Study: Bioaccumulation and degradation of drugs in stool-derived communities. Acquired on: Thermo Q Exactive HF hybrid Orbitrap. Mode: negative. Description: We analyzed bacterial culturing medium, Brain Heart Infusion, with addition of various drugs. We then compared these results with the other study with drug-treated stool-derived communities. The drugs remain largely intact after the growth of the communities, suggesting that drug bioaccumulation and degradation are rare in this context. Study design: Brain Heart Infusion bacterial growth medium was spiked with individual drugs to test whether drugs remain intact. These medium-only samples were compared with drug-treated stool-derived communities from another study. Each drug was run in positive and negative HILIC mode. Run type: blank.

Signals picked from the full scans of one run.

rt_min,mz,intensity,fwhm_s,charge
1.25,431.033,2.7e4,4,-
1.25,408.823,2.5e4,3,-
1.25,203.056,4.7e4,29,-
1.25,367.003,4.6e4,42,-
1.25,106.040,4.4e4,54,-
1.25,267.026,4.0e4,4,-
1.25,108.045,3.9e4,27,-
1.25,359.033,3.7e4,12,-
1.25,345.018,3.3e4,9,-
1.25,145.930,3.1e4,6,-
1.25,94.029,3.1e4,15,-
1.25,197.003,3.0e4,8,-
1.25,609.558,3.0e4,10,-
1.25,427.022,2.8e4,2,-
1.25,185.865,2.7e4,5,-
1.25,185.081,2.6e4,3,-
1.25,439.040,2.3e4,2,-
1.26,317.043,5.2e4,38,-
1.26,399.010,4.1e4,41,-
1.26,122.975,4.0e4,12,-
1.26,326.188,3.3e4,11,-
1.26,395.015,3.2e4,2,-
1.26,141.030,2.8e4,4,-
1.26,113.001,2.7e4,4,-
1.26,467.034,2.4e4,4,-
1.26,112.981,6.8e4,2,-
1.26,217.072,5.7e4,24,-
1.26,297.017,2.9e4,6,-
1.26,289.886,2.8e4,5,-
1.26,278.188,2.6e4,3,-
1.27,293.024,3.0e4,2,-
1.27,187.038,2.9e4,3,-
1.27,329.006,3.8e4,25,-
1.27,201.124,2.6e4,5,-
1.28,118.040,3.7e4,12,-
1.28,228.991,2.8e4,3,-
1.28,379.003,2.4e4,3,-
1.28,112.989,6.0e4,10,-
1.28,449.043,3.5e4,8,-
1.28,120.990,3.3e4,5,-
1.28,137.991,2.9e4,3,-
1.28,112.040,2.9e4,13,-
1.28,139.000,2.9e4,5,-
1.29,255.822,2.5e5,34,-
1.29,153.055,3.7e4,10,-
1.29,389.006,3.6e4,5,-
1.29,183.007,3.6e4,16,-
1.29,164.996,3.4e4,3,-
1.29,180.027,3.4e4,7,-
1.29,325.031,3.3e4,10,-
1.29,389.025,3.2e4,2,-
1.29,197.045,3.0e4,3,-
1.29,206.988,3.0e4,2,-
1.29,341.025,3.0e4,5,-
1.29,245.103,2.9e4,1,-
1.29,419.016,2.9e4,8,-
1.29,247.082,2.9e4,3,-
1.29,229.072,2.8e4,1,-
1.29,143.865,2.8e4,3,-
1.29,421.013,2.7e4,2,-
1.29,259.816,9.5e4,31,-
1.29,155.012,5.0e4,47,-
1.29,192.992,3.8e4,15,-
1.29,247.020,3.4e4,4,-
1.29,261.018,3.3e4,11,-
1.30,417.018,3.1e4,8,-
1.30,69.005,2.3e4,4,-
1.30,175.018,2.2e4,2,-
1.30,140.035,4.4e4,72,-
1.30,395.015,2.5e4,1,-
1.31,157.050,9.7e4,7,-
1.31,196.022,3.9e4,11,-
1.31,252.994,2.6e4,3,-
1.31,201.077,2.4e4,2,-
1.31,201.018,2.3e4,2,-
1.31,411.028,3.1e4,3,-
1.31,190.932,3.0e4,6,-
1.31,349.049,2.9e4,5,-
1.31,185.006,2.9e4,4,-
1.31,80.916,2.7e4,4,-
1.31,78.918,2.8e4,2,-
1.31,429.020,2.7e4,2,-
1.31,301.029,2.7e4,2,-
1.31,217.029,2.4e4,2,-
1.32,117.918,4.0e4,21,-
1.32,249.019,3.1e4,5,-
1.32,359.017,2.9e4,7,-
1.32,409.050,2.9e4,3,-
1.32,241.911,2.6e4,2,-
1.32,163.897,3.7e4,39,-
1.32,191.928,3.2e4,2,-
1.32,134.014,3.0e4,2,-
1.32,92.927,3.0e4,5,-
1.32,379.022,2.9e4,3,-
1.33,118.924,3.7e4,20,-
1.33,161.002,3.4e4,9,-
1.33,278.188,3.1e4,2,-
1.33,387.010,3.0e4,7,-
1.33,61.996,3.0e4,3,-
1.33,294.831,2.8e4,2,-
